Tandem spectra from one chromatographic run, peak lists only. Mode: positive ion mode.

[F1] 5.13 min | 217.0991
157.1708;5
161.9783;10
175.9700;3
217.1000;100

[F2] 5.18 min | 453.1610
89.0592;5
169.0537;5
174.9839;4
222.0166;4
266.0343;5
268.2614;25
269.2691;10
282.8481;6
292.9178;5
333.1931;4
338.8874;8
344.8599;7
351.3671;4
357.8619;4
373.2156;3
381.9647;4
386.7748;5
406.8480;4
421.8261;4
437.2040;6
451.3171;19
453.1668;100

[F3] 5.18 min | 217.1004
157.0775;6
166.9978;7
174.9686;4
217.1040;100

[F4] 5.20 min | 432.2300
116.0526;6
119.0857;61
120.0882;7
135.0789;77
144.0258;10
147.0750;8
147.0992;4
220.0602;6
258.0117;8
281.1358;29
281.1717;11
300.1063;6
313.1117;5
337.9207;8
350.4011;7
367.1596;5
368.9385;5
381.8871;5
397.2061;5
415.2112;100
415.2589;5
416.2124;27

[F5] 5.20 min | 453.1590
134.0760;7
189.0983;9
191.1307;9
194.9064;8
207.0846;10
216.9244;11
237.1456;8
284.8551;8
330.8809;9
333.1825;7
359.4009;8
361.7836;9
376.8560;6
378.7122;8
380.9433;6
395.1966;10
407.8616;8
410.2208;9
413.2852;7
425.8619;6
443.9944;7
453.1632;100

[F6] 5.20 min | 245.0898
135.0759;95
143.0054;69
183.1113;100
209.9268;61
221.9961;92
228.9632;79

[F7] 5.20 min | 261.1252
203.1170;72
228.0709;57
233.0614;63
237.9444;76
238.9259;100
243.0628;37
257.0411;29

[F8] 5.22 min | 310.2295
185.1694;18
206.8771;66
245.8706;76
265.1134;35
271.8928;35
273.8846;79
288.7716;11
292.8853;29
293.0321;15
301.9144;100

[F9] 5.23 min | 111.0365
88.1782;5
90.5275;22
99.5304;100
108.5409;19

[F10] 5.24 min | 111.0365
88.0252;26
90.5246;70
97.0266;25
98.5148;17
98.6106;9
99.0129;20
99.5302;100
100.5356;24

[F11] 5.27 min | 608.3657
117.0910;54
143.1082;8
147.0459;12
147.0941;10
209.0141;9
215.9254;10
268.8793;8
333.1949;10
340.8253;10
355.0571;15
429.3302;8
429.8347;8
448.2442;9
504.8125;8
511.3039;8
519.3101;8
553.7351;13
553.7890;8
578.3871;9
605.8918;25
606.3846;9
608.3715;100

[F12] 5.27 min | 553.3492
87.0414;26
101.0584;58
103.0767;85
117.0911;100
118.0960;43
131.1052;28
147.0974;76
158.0926;27
161.1199;50
165.1132;34
191.1271;39
209.1246;58
263.1779;27
285.1645;23
296.1946;24
305.8325;23
314.8581;37
490.2492;23
500.3898;30
526.3151;24
527.3403;32
535.3329;25

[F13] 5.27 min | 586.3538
103.0751;35
124.0941;13
161.1197;15
183.1727;12
191.1295;24
227.1171;12
266.1567;10
277.1992;12
321.9277;12
325.9235;12
371.1923;11
409.4773;14
425.2776;14
497.8581;12
508.3107;13
515.7778;18
531.0875;15
583.8618;18
584.0355;11
584.3535;16
584.3973;25
586.3607;100

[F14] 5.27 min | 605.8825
89.0629;43
103.0744;100
115.0733;30
117.0893;40
145.1204;35
147.0961;35
148.1025;32
219.2132;37
259.1536;27
282.1701;32
297.1851;28
341.3651;32
360.3585;34
367.0032;31
370.7296;33
399.7991;37
431.8018;39
449.8459;25
470.8009;36
514.7636;28
548.2220;25
573.7095;28

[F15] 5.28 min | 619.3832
103.0766;81
115.0765;57
121.0846;57
131.1009;46
133.0930;62
224.1529;50
238.1408;58
253.1633;50
267.9325;51
316.9864;42
355.0111;43
367.2328;42
371.8525;72
392.7947;68
424.1819;46
437.8428;54
465.7971;60
504.4381;53
540.7685;49
544.7726;47
586.3605;100
616.3517;77

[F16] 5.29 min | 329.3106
268.2622;100
269.2664;13
329.3152;90

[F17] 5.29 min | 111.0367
87.0024;91
88.0227;92
99.9545;32
100.0341;100

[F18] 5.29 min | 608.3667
115.0728;17
131.0671;20
147.0446;21
148.1046;22
192.1290;16
224.1606;16
366.8724;24
393.1419;19
422.7859;23
435.8549;19
462.5046;32
468.3062;16
474.8216;19
507.2805;17
524.8260;22
527.3477;22
537.3109;20
571.7809;16
599.8298;20
605.6342;24
605.9055;23
608.3700;100

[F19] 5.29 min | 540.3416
104.0772;73
117.0910;100
133.0825;79
161.1149;41
162.1229;44
250.1759;28
266.8419;32
315.1845;46
329.8851;30
362.1843;30
385.3010;37
386.9179;44
406.2537;45
412.3175;33
432.2533;33
461.2673;54
469.1354;45
479.2857;40
481.3476;29
498.5022;29
510.9319;29
526.9921;39

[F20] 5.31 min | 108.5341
89.9620;30
90.5252;23
97.5123;15
98.5119;100
99.5299;4

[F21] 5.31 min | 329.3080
167.9265;8
234.9224;4
268.2626;100
269.2624;19
327.1756;6

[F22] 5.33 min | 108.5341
98.5111;100
99.0131;33
99.5319;41

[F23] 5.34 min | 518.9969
103.0776;18
117.0962;21
117.1139;21
175.1328;21
254.9569;22
270.9493;15
319.1237;16
320.9836;20
347.1146;19
374.3804;17
395.3593;25
424.2722;16
429.8500;16
436.1836;30
451.4870;37
481.3446;17
498.4838;46
498.9993;19
507.4980;100
510.0068;19
517.3079;29
518.9990;28

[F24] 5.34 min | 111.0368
88.0239;100
96.0123;36
97.0282;33

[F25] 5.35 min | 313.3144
100.0824;14
149.0572;16
167.1064;14
169.0596;22
211.2045;14
259.8973;4
260.2071;7
260.8192;4
260.9515;4
260.9911;3
268.2650;67
272.1454;12
272.8864;22
273.8797;20
303.1497;11
308.0449;25
309.9098;8
313.3191;100

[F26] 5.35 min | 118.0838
115.5081;15
118.0840;100

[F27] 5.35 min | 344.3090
212.2344;8
225.2251;11
239.1287;8
242.2383;18
276.2692;13
278.2879;9
294.0047;13
306.2693;18
307.8192;10
308.2937;100
308.9103;10
309.2947;33
310.0490;17
310.3017;8
325.2543;10
326.3136;10
327.2024;7
327.3114;9
334.0154;19
337.0202;12
337.9775;18
344.3141;21

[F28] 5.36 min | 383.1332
143.1540;7
163.0196;7
193.1585;7
221.0869;8
239.1286;23
257.1365;29
258.1344;6
273.1400;7
275.1503;45
276.1606;9
277.1627;8
279.8324;7
293.1621;21
295.1102;7
331.8823;8
347.1183;24
348.1164;8
359.1237;6
365.1296;100
365.3429;11
366.1331;27
381.2458;7

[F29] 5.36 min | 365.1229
159.9691;32
173.0792;31
206.9995;45
207.0614;42
208.9635;39
218.9798;40
239.1294;100
240.1321;57
249.1105;35
257.1411;95
273.9926;35
275.1499;88
276.1508;27
293.1718;91
311.1829;26
314.2839;12
334.1365;38
347.1257;56
347.2864;30
349.3487;22
355.8759;28
356.9977;27

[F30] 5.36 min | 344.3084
225.2106;27
271.1484;31
285.9408;41
288.2639;22
290.2831;20
291.2637;19
293.0981;29
306.2880;21
308.2539;5
308.3007;100
308.9062;15
317.0845;24
324.8911;39
326.3076;22
327.2001;35
327.3098;26
329.1371;23

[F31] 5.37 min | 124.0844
96.9870;12
105.9326;7
124.0876;100

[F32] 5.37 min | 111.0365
78.9817;37
88.0221;96
90.9344;58
96.0114;100
97.0268;76

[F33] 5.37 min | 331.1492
148.9861;100
149.0547;10
166.9986;28
235.1632;10
268.2605;21
270.2648;6
276.8812;10
277.0198;17
288.9332;10
294.8883;6
294.9302;11
303.1902;18
308.9081;9
310.9308;13
311.9017;8
329.1989;24
329.3129;24

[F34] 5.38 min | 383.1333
203.1048;14
239.1263;19
241.1193;13
254.8703;16
257.1393;16
269.9214;14
275.1470;47
276.1487;13
277.3476;9
292.8912;16
293.1591;15
312.8674;9
347.1185;32
358.8643;17
365.1256;82
365.2253;11
366.1289;34
368.6826;10
371.1170;13
376.8610;23
381.0142;14
383.1367;100

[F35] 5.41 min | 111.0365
91.0247;55
97.0345;100
102.8487;14
109.0396;66

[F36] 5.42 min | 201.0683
146.1145;23
154.1156;18
178.8122;14
183.9844;22
201.0707;100

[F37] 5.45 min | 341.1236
154.9269;6
172.9417;100
190.9488;22
199.0092;31
243.1679;50
278.9344;11
281.2469;23
319.9047;46
323.1497;32
326.8681;42
329.8876;56
331.8875;69
339.2470;42
339.2831;41

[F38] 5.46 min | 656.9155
117.9983;62
199.0868;59
228.0797;41
253.1672;62
272.1539;73
293.1239;56
296.3248;46
359.2135;53
366.8714;67
408.8506;48
418.7993;41
449.7685;52
464.8319;48
468.7812;66
488.8584;43
544.2416;58
550.3305;54
552.7623;41
567.4834;49
579.2745;53
626.3791;51
654.4175;100

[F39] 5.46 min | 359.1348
85.0940;13
136.9180;10
154.9297;13
172.9400;13
173.9438;12
190.9517;60
208.9624;13
266.8381;14
305.1070;17
323.1204;12
327.8811;20
341.0853;7
341.1277;100
341.2275;11
341.3967;14
342.1275;28
345.0813;4
357.2185;8
359.1391;38

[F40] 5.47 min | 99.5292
87.0036;51
88.3345;17
89.5007;6
90.5239;57
91.5286;37
97.0259;95
97.5267;82
99.5326;100

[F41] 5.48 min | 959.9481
282.9002;36
311.1196;42
335.1421;35
454.7573;32
491.0340;47
510.7375;100
517.3239;44
572.9867;24
631.0219;15
649.2211;38
652.5594;41
655.2611;36
700.1431;38
782.0649;87
798.8607;40
838.5789;46
876.8726;19
892.5209;33
893.0439;73
906.2587;27
908.2830;32
912.8419;36

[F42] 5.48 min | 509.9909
191.1232;24
199.1041;28
247.9464;31
250.8442;22
277.0439;23
297.0548;17
302.0624;21
361.8434;20
372.7980;30
393.3499;24
404.4814;33
451.4946;18
469.7844;30
480.8688;19
489.4776;24
489.9794;19
495.2660;32
498.5053;20
499.1466;19
499.4901;29
507.4914;100
507.9915;26

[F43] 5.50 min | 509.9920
189.0282;17
215.0273;14
247.9160;15
294.9128;15
307.0998;18
310.8771;19
321.9251;15
334.8584;12
347.8937;20
355.1208;14
397.9832;12
404.8984;14
442.4870;16
444.1410;14
445.8558;18
460.8524;21
474.8065;12
480.4841;20
483.8036;14
489.4694;15
498.4977;30
507.4952;100

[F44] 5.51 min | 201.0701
174.0861;15
175.1492;28
178.9755;17
183.1019;14
201.0714;100

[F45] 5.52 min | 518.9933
103.0715;26
117.1140;21
165.0973;24
173.1124;19
191.1249;20
242.9299;24
328.2406;21
357.8657;19
375.9803;26
378.8567;22
395.4877;19
436.8116;22
478.0169;19
498.4872;66
498.9929;20
503.1461;23
503.2719;19
505.7334;23
507.4904;83
507.9960;100
516.5051;38
517.1724;21

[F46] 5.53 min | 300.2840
128.0782;88
228.0340;52
232.9678;81
236.8951;58
278.0234;100
282.1260;65

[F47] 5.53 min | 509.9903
103.0782;89
222.1118;84
247.9342;67
292.8540;100
296.9340;56
321.0752;81
337.9557;66
338.1730;84
339.9339;63
340.9269;86
350.9676;60
397.3479;72
399.8528;83
427.8363;100
457.9480;74
467.0499;98
474.7983;77
483.0003;62
492.1468;62
498.9850;81
507.3210;70
507.4956;74

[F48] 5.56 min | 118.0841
82.0123;12
118.0856;100

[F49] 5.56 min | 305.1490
177.9593;16
234.8154;33
244.1578;41
251.9339;46
258.0310;53
275.9022;100
285.2185;55
303.1491;42
303.1942;96
303.2866;76

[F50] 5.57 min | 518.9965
172.1018;28
191.1299;29
205.1409;27
263.2263;20
263.9234;23
275.1285;32
309.9278;20
321.1406;21
406.2191;21
422.4020;31
424.4776;21
436.0652;23
451.4960;34
451.9904;35
459.0389;23
498.4920;63
507.4254;21
507.5036;100
508.0013;31
516.2635;20
516.5001;23
517.2581;21

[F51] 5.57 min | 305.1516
106.9551;15
219.8991;13
269.1094;5
274.8937;15
280.1521;9
305.1549;100

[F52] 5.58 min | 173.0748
156.9670;18
173.0764;100

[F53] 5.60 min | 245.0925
127.1410;81
200.0993;100
203.9104;63
209.0292;25
211.1147;77
219.8661;39
226.0089;86

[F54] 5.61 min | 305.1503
135.0232;11
212.9176;4
220.1050;12
220.9098;8
225.8979;11
237.9230;16
245.0709;10
262.9387;2
267.9166;11
285.2770;8
289.0949;11
294.9757;11
303.3014;6
305.1535;100

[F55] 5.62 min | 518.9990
184.0731;30
199.0710;20
228.9055;21
248.9988;21
311.1455;19
318.9001;23
335.1478;30
337.2823;20
388.2623;19
393.7454;35
396.8554;20
419.8169;28
437.9968;22
449.2137;31
456.5164;25
480.8186;19
498.4889;56
498.9887;32
499.8366;29
500.9633;24
507.4973;100
507.9920;51

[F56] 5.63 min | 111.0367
79.0170;7
88.0211;85
91.0248;57
92.9103;26
96.0080;36
97.0297;100
99.8677;13
108.0175;55

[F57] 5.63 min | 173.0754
78.0350;5
149.9415;18
155.0161;19
157.1015;3
173.0785;100

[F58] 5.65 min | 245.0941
167.9768;100
203.9122;91
205.9959;78
229.1209;64
230.9980;76
243.0829;71

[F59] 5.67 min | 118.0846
106.5396;22
116.1797;10
118.0857;100

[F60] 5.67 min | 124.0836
123.0547;11
123.0860;4
124.0361;36
124.0866;100

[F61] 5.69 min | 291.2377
81.0688;15
136.0696;16
149.1263;3
167.1190;19
221.9280;21
230.9439;17
231.2151;46
234.9906;24
243.8994;20
248.2284;22
250.8952;12
270.9185;18
272.9323;19
280.9050;16
289.1589;14
289.1990;10
289.2773;15
291.2409;100

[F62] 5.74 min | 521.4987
117.0913;21
191.1265;28
209.1245;20
281.8435;18
282.8428;22
291.0927;27
322.0262;18
391.7825;27
432.8076;20
437.3210;27
445.1429;21
451.4834;18
466.8123;17
483.3274;18
498.5091;19
498.9838;19
499.4828;31
501.2027;17
507.4954;100
507.9946;19
518.6125;17
519.4143;22

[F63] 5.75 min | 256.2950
149.1349;83
203.0544;88
236.9394;65
239.1355;100

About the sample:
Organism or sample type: Homo sapiens
Instrument: maXis
Preparation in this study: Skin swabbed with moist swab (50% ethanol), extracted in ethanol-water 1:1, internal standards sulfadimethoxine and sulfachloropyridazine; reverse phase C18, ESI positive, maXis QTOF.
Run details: material: facial skin swab; method: C18 reverse phase, ESI positive, maXis; extract: ethanol-water 1:1; clinical group: healthy
Data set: Shiseido skin samples
